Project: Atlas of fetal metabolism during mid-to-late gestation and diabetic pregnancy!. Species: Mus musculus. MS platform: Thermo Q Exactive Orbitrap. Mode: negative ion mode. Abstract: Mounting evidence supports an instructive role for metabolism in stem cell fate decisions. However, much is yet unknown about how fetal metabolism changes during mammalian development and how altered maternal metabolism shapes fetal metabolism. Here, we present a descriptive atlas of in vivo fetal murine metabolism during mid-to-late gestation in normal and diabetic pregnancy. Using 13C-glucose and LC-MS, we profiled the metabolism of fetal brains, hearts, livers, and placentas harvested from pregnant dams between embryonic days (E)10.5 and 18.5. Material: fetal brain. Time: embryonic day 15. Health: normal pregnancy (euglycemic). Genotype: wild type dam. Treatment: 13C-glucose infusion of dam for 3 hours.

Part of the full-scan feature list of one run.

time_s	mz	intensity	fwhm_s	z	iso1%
708	244.905	1.5e4	60	-	-
708	188.954	1.5e4	60	-	-
708	294.904	1.4e4	56	-	-
708	194.951	1.3e4	56	-	-
708	156.938	1.2e4	90	-	-
708	214.933	1.2e4	63	-	-
708	165.942	1.2e4	56	-	-
712	323.145	9.9e4	24	1	14
712	183.030	9.3e4	21	-	-
712	232.924	9.2e4	66	-	-
712	328.924	4.5e4	80	1	17
712	273.883	3.0e4	38	-	-
712	185.028	2.9e4	28	-	-
712	290.893	2.6e4	34	-	-
712	220.936	2.3e4	87	-	-
712	194.939	2.3e4	73	-	-
712	345.127	2.2e4	24	-	-
712	95.004	2.2e4	216	-	-
712	143.914	2.0e4	101	-	-
712	182.980	1.9e4	70	-	-
712	313.930	1.5e4	49	-	-
712	153.066	1.4e4	24	-	-
712	116.961	1.3e4	31	-	-
712	292.891	1.3e4	49	-	-
715	272.883	1.3e5	41	-	-
715	154.946	1.2e5	70	-	-
715	173.956	9.3e4	70	1	12
715	182.899	8.9e4	28	-	-
715	174.954	6.8e4	66	-	-
715	250.036	4.9e4	90	-	-
715	138.940	3.1e4	87	-	-
715	233.924	1.8e4	59	-	-
715	116.894	1.2e4	20	-	-
719	351.009	2.5e4	20	-	-
719	343.063	2.3e4	24	-	-
719	327.031	1.7e4	13	-	-
719	261.079	1.3e4	17	-	-
719	277.056	1.3e4	17	-	-
722	291.055	6.0e4	20	-	-
722	306.167	5.8e4	20	-	-
722	287.039	5.6e4	24	-	-
722	238.127	5.4e4	90	-	-
722	168.049	4.2e4	456	-	-
722	145.090	3.9e4	13	-	-
722	269.060	3.9e4	24	-	-
722	309.053	3.9e4	24	-	-
722	145.077	3.8e4	20	-	-
722	265.045	3.6e4	24	-	-
722	321.059	3.6e4	13	-	-
722	182.997	2.9e4	258	-	-
722	244.166	2.9e4	27	-	-
722	385.015	2.6e4	17	-	-
722	281.021	2.1e4	24	-	-
722	305.037	2.0e4	20	-	-
722	182.977	1.8e4	176	-	-
722	357.026	1.8e4	20	-	-
722	170.081	1.7e4	335	-	-
722	690.058	1.7e4	13	-	-
722	476.144	1.6e4	17	-	-
722	201.087	1.2e4	17	-	-
722	76.990	1.2e4	94	-	-
722	303.012	1.2e4	17	-	-
725	331.183	1.4e5	17	1	22
725	219.065	1.3e5	23	-	-
725	229.080	1.3e5	20	-	-
725	154.061	1.3e5	24	-	-
725	115.919	8.2e4	17	-	-
725	118.050	7.9e4	24	-	-
725	251.062	7.5e4	20	-	-
725	243.081	7.2e4	24	-	-
725	241.085	7.0e4	20	-	-
725	285.038	6.7e4	24	-	-
725	371.175	6.0e4	20	-	-
725	347.160	5.6e4	17	-	-
725	192.910	5.4e4	34	-	-
725	269.073	5.3e4	20	-	-
725	356.186	4.8e4	20	-	-
725	353.178	4.7e4	17	-	-
725	433.144	4.6e4	13	-	-
725	114.933	4.5e4	37	-	-
725	291.204	4.4e4	13	-	-
725	196.902	4.3e4	38	-	-
725	411.149	4.1e4	17	-	-
725	413.131	4.0e4	17	-	-
725	397.040	3.9e4	17	-	-
725	293.175	3.7e4	37	-	-
725	334.141	3.6e4	20	-	-
725	419.149	3.5e4	13	-	-
725	195.050	3.1e4	31	-	-
725	340.183	2.9e4	13	-	-
725	118.926	2.8e4	37	-	-
725	397.167	2.8e4	13	-	-
725	267.036	2.7e4	17	-	-
725	427.127	2.6e4	13	-	-
725	381.202	2.5e4	27	-	-
725	245.054	2.5e4	17	-	-
725	437.147	2.2e4	13	-	-
725	281.030	2.1e4	20	-	-
725	159.065	1.8e4	418	-	-
725	455.126	1.7e4	13	-	-
725	199.069	1.7e4	13	-	-
725	252.081	1.6e4	17	-	-
725	301.065	1.5e4	17	-	-
725	201.064	1.4e4	13	-	-
725	379.042	1.3e4	17	-	-
725	155.946	1.3e4	59	-	-
725	226.108	1.3e4	101	-	-
725	396.165	1.2e4	17	-	-
725	137.026	1.2e4	104	-	-
729	203.088	1.9e5	27	1	8
729	195.905	1.8e5	37	1	9
729	170.996	1.4e5	87	-	-
729	117.927	1.1e5	37	1	10
729	245.023	6.6e4	17	-	-
729	146.094	5.9e4	17	-	-
729	223.087	4.3e4	23	-	-
729	212.088	4.0e4	20	-	-
729	182.930	3.7e4	63	-	-
729	243.074	3.7e4	20	-	-
729	238.108	3.1e4	96	-	-
729	351.182	3.1e4	17	-	-
729	453.125	2.4e4	17	-	-
729	433.131	2.1e4	13	-	-
729	156.065	2.1e4	204	-	-
729	100.932	1.8e4	13	-	-
729	188.092	1.7e4	123	-	-
729	165.063	1.4e4	13	-	-
729	274.880	1.3e4	27	-	-
729	260.129	1.2e4	27	-	-
729	427.008	1.2e4	13	-	-
732	406.902	7.0e4	59	1	22
732	462.003	4.7e4	20	-	-
732	457.019	3.4e4	13	-	-
732	336.898	2.4e4	80	-	-
732	197.957	1.3e4	272	-	-
735	364.026	2.1e5	33	1	14
735	440.020	1.3e5	29	1	10
735	183.028	1.1e5	30	-	-
735	488.136	1.1e5	16	1	29
735	510.116	6.1e4	13	1	36
735	504.114	5.0e4	16	-	-
735	490.124	4.9e4	16	-	-
735	526.095	4.8e4	13	-	-
735	461.989	4.6e4	29	-	-
735	553.132	4.0e4	33	-	-
735	185.026	3.6e4	58	-	-
735	209.008	2.7e4	13	-	-
735	102.063	2.0e4	445	-	-
735	182.946	1.8e4	112	-	-
735	455.984	1.7e4	23	-	-
735	126.030	1.4e4	333	-	-
735	316.890	1.3e4	57	-	-
735	242.103	1.2e4	69	-	-
739	194.029	1.8e5	29	-	-
739	319.915	1.5e5	23	-	-
739	94.992	1.2e5	61	-	-
739	358.018	1.0e5	29	1	17
739	531.149	9.6e4	23	1	25
739	440.007	8.1e4	26	1	23
739	182.955	7.7e4	191	-	-
739	302.189	5.1e4	19	-	-
739	707.075	4.6e4	23	-	-
739	380.000	3.1e4	29	-	-
739	346.058	3.0e4	23	-	-
739	521.546	2.9e4	16	-	-
739	783.066	2.5e4	16	-	-
739	159.580	2.2e4	16	-	-
739	478.005	2.2e4	13	-	-
739	182.982	2.0e4	22	-	-
742	111.007	2.0e5	16	1	12
742	146.044	2.0e5	23	1	9
742	324.075	1.8e5	19	-	-
742	685.095	1.6e5	23	1	24
742	984.180	1.6e5	16	1	39
742	172.060	1.5e5	16	-	-
742	71.238	1.5e5	13	-	-
742	80.016	1.3e5	19	-	-
742	502.012	1.3e5	23	1	22
742	137.531	1.2e5	23	-	-
742	679.080	1.2e5	19	1	24
742	284.040	1.1e5	19	-	-
742	380.028	1.0e5	19	-	-
742	325.079	9.1e4	19	-	-
742	196.060	9.1e4	19	-	-
742	182.937	9.0e4	57	-	-
742	195.032	8.2e4	33	-	-
742	665.089	8.1e4	10	-	-
742	182.896	7.3e4	53	-	-
742	173.008	6.9e4	19	-	-
742	423.038	5.8e4	23	-	-
742	150.521	5.8e4	16	-	-
742	761.087	5.1e4	16	-	-
742	326.082	4.2e4	16	-	-
742	852.218	4.0e4	13	-	-
742	362.018	4.0e4	16	-	-
742	73.680	3.8e4	16	-	-
742	306.064	3.7e4	16	-	-
742	501.016	3.6e4	19	-	-
742	687.073	3.4e4	16	-	-
742	213.063	3.4e4	16	-	-
